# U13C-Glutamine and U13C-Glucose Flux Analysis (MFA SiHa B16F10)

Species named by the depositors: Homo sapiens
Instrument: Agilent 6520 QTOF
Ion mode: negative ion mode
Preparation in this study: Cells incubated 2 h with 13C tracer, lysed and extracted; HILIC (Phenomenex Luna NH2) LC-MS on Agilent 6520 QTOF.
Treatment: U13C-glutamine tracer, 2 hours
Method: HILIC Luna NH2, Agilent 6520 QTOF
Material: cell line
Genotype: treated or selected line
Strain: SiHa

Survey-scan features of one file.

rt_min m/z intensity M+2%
7.06 243.080 1.5e3 -
7.08 116.962 1.3e3 -
7.08 276.052 1.2e3 -
7.09 352.853 1.2e3 -
7.13 171.134 1.8e3 -
7.13 203.081 1.3e3 -
7.14 177.041 2.1e3 -
7.14 466.174 1.7e3 -
7.14 212.077 1.1e3 -
7.14 165.049 1.0e3 -
7.16 354.032 2.0e3 -
7.18 174.956 2.7e3 -
7.18 239.069 1.3e3 -
7.19 235.180 2.9e3 -
7.19 407.155 2.2e3 -
7.19 822.576 1.8e3 -
7.21 345.116 1.3e3 -
7.21 249.031 1.0e3 -
7.23 227.200 2.2e3 -
7.23 93.034 2.1e3 -
7.23 479.175 1.7e3 -
7.23 782.494 1.7e3 -
7.23 199.169 1.0e3 -
7.24 796.550 1.0e3 -
7.24 296.000 9.7e2 -
7.26 939.644 3.2e3 -
7.26 218.023 1.6e3 -
7.26 186.973 1.2e3 -
7.26 190.054 1.1e3 -
7.28 1001.918 2.5e3 -
7.29 160.043 2.3e3 -
7.31 822.560 1.6e3 -
7.31 599.512 1.2e3 -
7.31 209.066 1.1e3 -
7.33 862.557 9.7e2 -
7.34 940.647 2.0e3 -
7.34 177.043 1.4e3 -
7.36 275.105 1.7e3 -
7.36 389.307 1.5e3 -
7.38 285.045 1.7e3 -
7.38 212.078 1.5e3 -
7.38 345.107 1.3e3 -
7.38 201.121 1.0e3 -
7.39 448.304 2.2e3 -
7.39 157.086 2.0e3 -
7.39 359.117 1.5e3 -
7.39 209.068 1.1e3 -
7.41 193.054 3.4e3 -
7.41 253.017 1.1e3 -
7.43 232.923 2.4e3 -
7.44 272.101 1.8e3 -
7.46 772.515 1.8e3 -
7.46 117.055 1.8e3 -
7.46 276.057 1.3e3 -
7.46 968.001 1.3e3 -
7.46 617.440 1.2e3 -
7.46 143.070 1.1e3 -
7.48 280.025 1.6e3 -
7.48 619.433 1.3e3 -
7.51 485.081 1.4e3 -
7.51 171.137 1.3e3 -
7.53 616.429 3.1e3 -
7.53 384.128 1.1e3 -
7.54 618.430 3.4e3 -
7.54 289.061 1.9e3 -
7.54 744.545 1.8e3 -
7.54 281.247 1.4e3 -
7.56 487.078 1.5e3 -
7.56 958.962 1.0e3 -
7.56 773.518 9.7e2 -
7.58 746.500 1.7e3 -
7.58 117.058 1.1e3 -
7.61 121.029 3.2e3 -
7.64 847.599 1.4e3 -
7.66 164.066 1.7e3 -
7.68 177.039 2.0e3 -
7.68 220.064 1.2e3 -
7.69 218.021 1.6e3 -
7.69 343.039 1.5e3 -
7.69 148.043 9.8e2 -
7.71 262.069 2.5e3 -
7.71 147.063 1.6e3 -
7.73 846.599 3.0e3 -
7.73 465.169 2.8e3 -
7.73 182.071 2.7e3 -
7.73 399.096 1.8e3 -
7.73 321.107 1.7e3 -
7.73 600.232 1.7e3 -
7.73 328.063 1.3e3 -
7.73 497.200 1.3e3 -
7.73 359.114 1.0e3 -
7.74 177.034 2.0e3 -
7.74 497.205 1.2e3 -
7.74 129.052 1.2e3 -
7.76 276.057 1.6e3 -
7.76 965.660 1.5e3 -
7.76 345.095 1.1e3 -
7.78 343.037 1.7e3 -
7.79 152.002 3.2e3 -
7.79 746.510 1.5e3 -
7.79 276.053 1.5e3 -
7.83 474.057 1.1e3 -
7.83 966.662 1.1e3 -
7.84 134.060 3.1e3 -
7.84 177.040 1.8e3 -
7.84 354.030 1.6e3 -
7.84 825.546 1.1e3 -
7.86 158.081 1.9e3 -
7.86 246.134 1.2e3 -
7.88 883.586 2.6e3 -
7.88 734.496 2.6e3 17
7.88 192.065 1.4e3 -
7.88 277.083 9.6e2 -
7.89 258.918 1.2e3 -
7.91 909.604 2.1e3 -
7.93 824.544 2.0e3 -
7.93 286.100 1.8e3 -
7.93 884.588 1.4e3 -
7.93 407.159 1.3e3 -
7.93 272.999 1.2e3 -
7.94 443.131 1.7e3 -
7.94 746.523 9.7e2 -
7.96 800.543 2.8e3 -
7.96 343.039 1.4e3 -
7.96 521.030 1.2e3 -
7.98 265.047 2.1e3 -
7.98 286.977 2.1e3 -
7.98 164.069 1.1e3 -
7.99 419.954 1.4e3 -
7.99 910.607 1.3e3 -
7.99 417.999 1.3e3 -
7.99 209.064 1.1e3 -
8.01 499.049 1.9e3 -
8.01 385.086 1.5e3 -
8.04 833.599 1.0e3 -
8.11 353.135 1.9e3 -
8.11 909.623 1.5e3 -
8.16 826.556 1.5e3 -
8.16 146.060 1.2e3 -
8.16 275.102 1.2e3 -
8.18 313.048 1.6e3 -
8.18 140.031 1.1e3 -
8.19 407.176 2.4e3 -
8.19 967.999 1.0e3 -
8.21 265.146 3.1e3 -
8.21 324.043 1.6e3 -
8.21 682.581 1.1e3 -
8.21 202.052 9.7e2 -
8.23 362.148 1.7e3 -
8.23 232.079 1.4e3 -
8.23 331.121 1.1e3 -
8.23 348.115 1.0e3 -
8.23 935.666 9.7e2 -
8.24 140.032 1.4e3 -
8.24 281.076 1.0e3 -
8.26 318.129 2.6e3 -
8.26 880.021 1.7e3 -
8.26 375.153 1.1e3 -
8.28 339.120 2.2e3 -
8.28 141.015 1.3e3 -
8.28 307.090 1.1e3 -
8.29 188.034 1.1e3 -
8.31 362.151 1.2e3 -
8.31 406.162 1.1e3 -
8.33 286.097 1.9e3 -
8.33 316.109 1.8e3 -
8.33 521.110 9.8e2 -
8.34 635.207 2.4e3 -
8.34 345.096 2.4e3 -
8.34 682.588 1.6e3 -
8.34 174.083 1.3e3 -
8.38 231.133 1.2e3 -
8.38 263.055 9.9e2 -
8.39 519.110 1.7e3 -
8.41 684.592 1.2e3 -
8.43 840.577 1.0e3 -
8.43 275.104 9.9e2 -
8.44 791.554 2.3e3 -
8.44 444.133 1.8e3 -
8.44 221.054 1.1e3 -
8.46 217.029 1.9e3 -
8.46 331.107 1.3e3 -
8.48 574.494 1.2e3 -
8.51 701.528 2.5e3 -
8.53 345.090 2.8e3 -
8.53 816.564 1.0e3 -
8.54 176.041 1.7e3 -
8.56 327.028 1.9e3 -
8.59 289.069 9.9e2 -
8.61 822.563 1.8e3 -
8.61 120.039 1.8e3 -
8.61 326.030 1.0e3 -
8.63 792.555 1.0e3 -
8.64 846.559 1.7e3 -
8.64 804.597 1.4e3 -
8.64 802.582 9.9e2 -
8.64 316.112 9.7e2 -
8.66 292.072 2.0e3 -
8.71 796.547 1.8e3 -
8.71 221.051 1.3e3 -
